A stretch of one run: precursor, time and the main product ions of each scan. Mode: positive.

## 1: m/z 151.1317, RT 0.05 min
>40% | 135.1033
10-40% | 151.1319 / 136.1081 / 134.0960 / 132.0019 / 120.0789
<10% | 122.0961 / 121.0869 / 110.0092 / 106.9427

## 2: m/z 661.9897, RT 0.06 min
>40% | 659.9819
10-40% | 597.3394 / 532.4638 / 488.3131 / 469.8918 / 355.8353 / 160.9808
<10% | 633.9258 / 519.9915 / 366.9085

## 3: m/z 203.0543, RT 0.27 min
>40% | 203.0514
10-40% | 158.9809 / 152.9526
<10% | 198.1354 / 178.9666 / 153.9536 / 148.9403 / 111.0209 / 110.0103 / 102.0120

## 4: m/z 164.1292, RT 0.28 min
>40% | 164.1277
10-40% | 123.9542 / 120.0996
<10% | 162.1097 / 156.0423 / 135.1029 / 125.9527 / 124.0335 / 105.0311 / 102.0885

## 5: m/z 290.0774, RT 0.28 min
>40% | 200.0433 / 191.0402
10-40% | 228.9697 / 224.9728 / 177.0048 / 170.9438 / 158.9932 / 126.9545 / 124.9556 / 119.0186

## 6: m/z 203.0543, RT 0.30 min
>40% | 203.0523
10-40% | 184.1005 / 172.9574 / 162.0151 / 160.9564 / 156.9870
<10% | 156.0124 / 148.0187 / 136.0112 / 102.0180

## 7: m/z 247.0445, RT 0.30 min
>40% | 247.0412
10-40% | 229.0294 / 200.0430 / 170.0436
<10% | 206.0254 / 182.0406 / 174.9707 / 156.0346 / 131.0034 / 98.9763

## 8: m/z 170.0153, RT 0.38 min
>40% | 152.0702 / 134.0589
10-40% | 151.0877 / 150.0595 / 143.0181 / 139.0170 / 128.9541 / 124.0709 / 112.0001 / 109.0272

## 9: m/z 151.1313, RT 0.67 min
>40% | 135.1039 / 134.0964
10-40% | 151.1305 / 136.1054 / 120.0811 / 107.0743
<10% | 148.1131 / 135.1606 / 119.0714 / 113.9611

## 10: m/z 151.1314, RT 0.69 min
>40% | 135.1036
10-40% | 151.1308 / 136.1070 / 134.0958 / 120.0816
<10% | 132.0803 / 128.9835 / 120.0224 / 110.9747 / 110.0067

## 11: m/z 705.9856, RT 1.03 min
>40% | 644.0084
10-40% | 705.9764 / 645.0059 / 622.0267 / 602.0176 / 485.4409 / 483.6710 / 471.8997 / 393.9822 / 388.3863

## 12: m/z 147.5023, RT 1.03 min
>40% | 135.1050 / 134.0969
10-40% | 144.0003 / 135.9438 / 132.0026 / 124.0123 / 115.0515 / 114.0185 / 110.9757 / 107.0723

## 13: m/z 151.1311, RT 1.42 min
>40% | 135.1036
10-40% | 151.1325 / 134.0957 / 132.0043 / 120.0797 / 119.0693
<10% | 148.1107 / 136.1085 / 125.0205 / 121.0822

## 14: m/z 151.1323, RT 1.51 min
>40% | 135.1034
10-40% | 151.1316 / 136.1090 / 134.0964
<10% | 146.9985 / 137.1111 / 132.0075 / 120.0812 / 112.9583 / 105.0187

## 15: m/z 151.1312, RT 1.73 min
>40% | 135.1038
10-40% | 151.1273 / 136.1076 / 134.0963 / 132.0018 / 131.9705 / 120.0830
<10% | 139.0592 / 112.0085 / 93.0735

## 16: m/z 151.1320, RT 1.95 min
>40% | 135.1043 / 134.0950
10-40% | 151.1289 / 136.1057 / 132.0045 / 124.0190 / 120.0805 / 90.9843
<10% | 129.9937 / 128.0224

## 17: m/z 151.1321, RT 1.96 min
>40% | 135.1040 / 134.0992
10-40% | 136.1146 / 132.0016
<10% | 151.1300 / 137.1112 / 120.0813 / 112.9584 / 110.0124 / 107.0703

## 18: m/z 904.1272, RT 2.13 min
>40% | 644.0119
10-40% | 688.6951 / 645.0101 / 283.1046
<10% | 690.0275 / 570.5150 / 551.8507 / 436.0332 / 432.2473 / 282.1058

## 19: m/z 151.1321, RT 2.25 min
>40% | 135.1036 / 134.0930
10-40% | 151.1312 / 136.1076 / 132.0005 / 106.9725
<10% | 120.0793 / 116.9377 / 110.0082 / 94.0663

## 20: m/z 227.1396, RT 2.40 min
>40% | 188.0312 / 181.1054 / 160.9225 / 150.9922 / 146.9286 / 128.9442 / 117.9383 / 114.0569 / 113.9653 / 101.9476

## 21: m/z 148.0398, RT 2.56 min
>40% | 135.1027 / 134.0972
10-40% | 148.0365 / 132.0734 / 132.0033 / 130.9984 / 124.0185 / 120.0784 / 106.0021 / 99.9461

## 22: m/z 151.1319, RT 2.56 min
>40% | 135.1034
10-40% | 151.1304 / 136.1040 / 134.0958
<10% | 148.1107 / 146.9938 / 128.9880 / 120.0834 / 112.0064 / 90.9767

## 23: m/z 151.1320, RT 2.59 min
>40% | 135.1041
10-40% | 151.1293 / 136.1051 / 134.0965 / 120.0824
<10% | 137.1135 / 121.0362 / 118.0594 / 100.9914 / 94.0643

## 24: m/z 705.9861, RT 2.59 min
>40% | 644.0059
10-40% | 645.0016 / 622.0075 / 616.8398 / 524.4753 / 501.2521 / 393.9838 / 392.9846 / 372.3836 / 134.9779

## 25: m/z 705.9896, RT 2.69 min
>40% | 644.0062
10-40% | 705.9874 / 645.0178 / 642.7601 / 602.0211 / 565.9991 / 529.1027 / 524.9998 / 455.9713 / 260.9803

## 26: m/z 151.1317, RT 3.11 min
>40% | 135.1038 / 134.0954
10-40% | 151.1309 / 136.1073 / 120.0835
<10% | 148.1131 / 118.0638 / 110.0106 / 103.0498 / 94.0663

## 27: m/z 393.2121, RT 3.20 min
>40% | 393.2081
10-40% | 371.9576 / 369.0004 / 362.0678 / 358.9918 / 349.0093 / 247.9272 / 233.1290 / 182.9951 / 160.9655

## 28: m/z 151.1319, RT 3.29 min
>40% | 135.1033 / 134.0968
10-40% | 151.1285 / 136.1065 / 130.0434 / 130.0185 / 120.0830
<10% | 132.0044 / 110.9789 / 104.0198

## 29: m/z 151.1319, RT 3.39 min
>40% | 135.1041 / 134.0957
10-40% | 151.1314 / 136.1053 / 132.9968 / 132.0041 / 128.0112 / 107.0744 / 105.0629 / 91.0527

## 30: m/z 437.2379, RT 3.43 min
>40% | 437.2322
10-40% | 403.9810 / 399.2549 / 313.2069 / 228.9935 / 207.0149 / 155.0840 / 144.9572 / 134.0869
<10% | 192.9922

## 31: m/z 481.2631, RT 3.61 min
>40% | 481.2607
10-40% | 215.0635
<10% | 455.9924 / 438.2471 / 385.9935 / 383.4601 / 335.0057 / 313.9435 / 299.9728 / 299.9349

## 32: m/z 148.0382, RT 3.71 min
>40% | 135.1028 / 134.0959
10-40% | 133.9395 / 132.0620 / 132.0003 / 121.0888 / 121.0253 / 120.0793 / 110.9747 / 106.0012

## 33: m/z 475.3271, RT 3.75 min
>40% | 475.3235
10-40% | 238.1145
<10% | 445.6525 / 403.0816 / 380.9817 / 317.9373 / 308.0194 / 230.0338 / 178.0909 / 163.9970

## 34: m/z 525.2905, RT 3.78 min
>40% | 525.2857
10-40% | 460.0300 / 458.4349 / 414.0512 / 386.1225 / 312.8126 / 300.9179 / 267.9253 / 205.0467 / 165.9730

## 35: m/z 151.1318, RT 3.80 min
>40% | 151.1295 / 135.1034 / 134.0954
10-40% | 136.1053 / 120.0817
<10% | 147.0011 / 132.0051 / 122.0960 / 110.9810 / 109.0355

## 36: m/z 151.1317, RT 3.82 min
>40% | 135.1032
10-40% | 151.1299 / 136.1054 / 134.0959
<10% | 133.0886 / 132.0809 / 128.9857 / 120.0808 / 115.0622 / 106.0636

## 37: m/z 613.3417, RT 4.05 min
>40% | 613.3380
10-40% | 513.6615 / 477.9848 / 413.2499 / 342.0508 / 340.0074 / 336.1432 / 324.0021 / 279.9142 / 249.1225

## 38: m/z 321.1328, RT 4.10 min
>40% | 321.1289
10-40% | 278.9993 / 261.0027 / 256.9704 / 207.0579 / 189.0999 / 164.0352 / 138.0403 / 121.1041 / 107.0826

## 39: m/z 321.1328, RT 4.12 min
>40% | 321.1284
10-40% | 319.2196 / 319.1343 / 318.9708 / 279.2353 / 270.0044 / 210.9680 / 197.0639 / 182.9870
<10% | 267.1246

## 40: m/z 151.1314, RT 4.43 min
>40% | 135.1035 / 134.0965
10-40% | 151.1290 / 136.1065
<10% | 131.0030 / 128.0202 / 121.0866 / 120.0801 / 110.0145 / 91.0527

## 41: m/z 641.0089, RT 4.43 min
>40% | 633.9257 / 622.0391 / 568.0986 / 544.8887 / 542.0215 / 518.0191 / 482.4771 / 455.9204 / 389.9765 / 365.9561

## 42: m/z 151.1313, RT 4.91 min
>40% | 135.1041
10-40% | 151.1305 / 136.1091 / 134.0962
<10% | 148.9671 / 122.0170 / 120.0826 / 117.0541 / 110.9811 / 109.0461

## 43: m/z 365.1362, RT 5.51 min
>40% | 365.1331 / 319.0952 / 240.0878
10-40% | 331.0213 / 317.9518 / 297.9875 / 284.9446 / 282.0595 / 223.0629 / 194.0472

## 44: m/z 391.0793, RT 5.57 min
>40% | 391.0755
10-40% | 348.9987 / 345.0781 / 255.0738 / 248.0654 / 223.0488 / 184.0314 / 166.9866 / 165.9802 / 151.9967

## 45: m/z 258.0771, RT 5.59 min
>40% | 253.0629 / 248.0544 / 247.0508 / 224.0456 / 211.0520 / 208.0501 / 194.0334 / 170.0135 / 152.0010
10-40% | 225.0297

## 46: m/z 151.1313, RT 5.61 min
>40% | 135.1042 / 134.0968
10-40% | 151.1314 / 136.1075 / 120.0811
<10% | 148.0237 / 131.9999 / 110.0083 / 108.0777 / 106.0637

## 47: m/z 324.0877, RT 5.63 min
>40% | 157.0974
10-40% | 251.1120 / 237.0112 / 194.0584 / 194.0057 / 158.0988 / 136.1088
<10% | 198.9095 / 196.0011 / 188.0219

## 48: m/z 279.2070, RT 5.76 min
>40% | 252.0990 / 251.1034 / 241.0039 / 240.0286 / 234.0872 / 232.9771 / 216.9502 / 207.0780 / 206.0505 / 174.8918

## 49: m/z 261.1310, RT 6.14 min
>40% | 261.1284
10-40% | 253.9647 / 252.1506 / 222.8735 / 211.0145 / 187.0531 / 186.9225 / 179.9657 / 136.0739 / 115.0345

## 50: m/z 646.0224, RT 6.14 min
>40% | 644.0107
<10% | 644.3256 / 644.0831 / 601.1688 / 550.9310 / 401.9799 / 284.9883 / 231.1189 / 221.1151 / 175.0893

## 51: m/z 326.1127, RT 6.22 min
>40% | 326.1113
10-40% | 299.0570 / 285.2773 / 230.9042
<10% | 298.0815 / 252.9477 / 224.9164 / 215.0288 / 214.9238 / 198.8899

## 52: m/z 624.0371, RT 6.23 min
>40% | 622.0288
10-40% | 540.0031
<10% | 558.0164 / 477.9889 / 475.9925 / 455.9848 / 415.9715 / 413.9772 / 393.9710 / 289.9449

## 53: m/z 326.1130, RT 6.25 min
>40% | 326.1101
10-40% | 285.2720
<10% | 307.9953 / 304.0751 / 298.0819 / 270.0699 / 239.0862 / 203.0626 / 174.9762 / 152.0704

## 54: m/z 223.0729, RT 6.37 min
>40% | 202.0360 / 200.0650 / 188.0222 / 186.0528 / 184.0284 / 166.0158 / 152.0022 / 121.9897 / 107.9743
10-40% | 170.0111

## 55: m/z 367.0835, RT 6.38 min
>40% | 367.0792 / 306.1150 / 305.1085 / 262.0489 / 214.0347 / 194.0278 / 191.0111 / 184.0241 / 181.9746 / 121.9906

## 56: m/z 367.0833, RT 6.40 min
>40% | 367.0792
10-40% | 365.1354 / 306.1103 / 305.1133 / 263.0323 / 235.0402 / 210.0092 / 191.0118 / 184.0244 / 173.0006

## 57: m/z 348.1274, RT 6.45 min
>40% | 305.1109
10-40% | 311.1103 / 306.1118 / 302.1025 / 182.9468 / 166.0201
<10% | 312.1199 / 203.0031 / 172.9984 / 131.0008

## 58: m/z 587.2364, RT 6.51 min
>40% | 305.1109
10-40% | 357.9673 / 306.1088 / 124.0834
<10% | 501.8501 / 461.1796 / 307.1200 / 280.0010 / 250.1605 / 195.0716

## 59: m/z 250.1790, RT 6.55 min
>40% | 250.1762
10-40% | 214.9179
<10% | 248.2284 / 175.1052 / 162.0026 / 160.9910 / 157.0135 / 145.0077 / 98.0217 / 91.0566

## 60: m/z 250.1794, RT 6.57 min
>40% | 250.1778
10-40% | 163.1546 / 100.9895
<10% | 232.0517 / 227.0404 / 218.0774 / 161.0086 / 160.9909 / 135.1145 / 126.1244

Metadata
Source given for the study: mixed oral bacterial isolates
Acquired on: maXis
Sample: material: biofilm extract
Project: LCMS data from oral isolates during in vitro metabolism of sugar and lactate
Keywords: oral bacteria
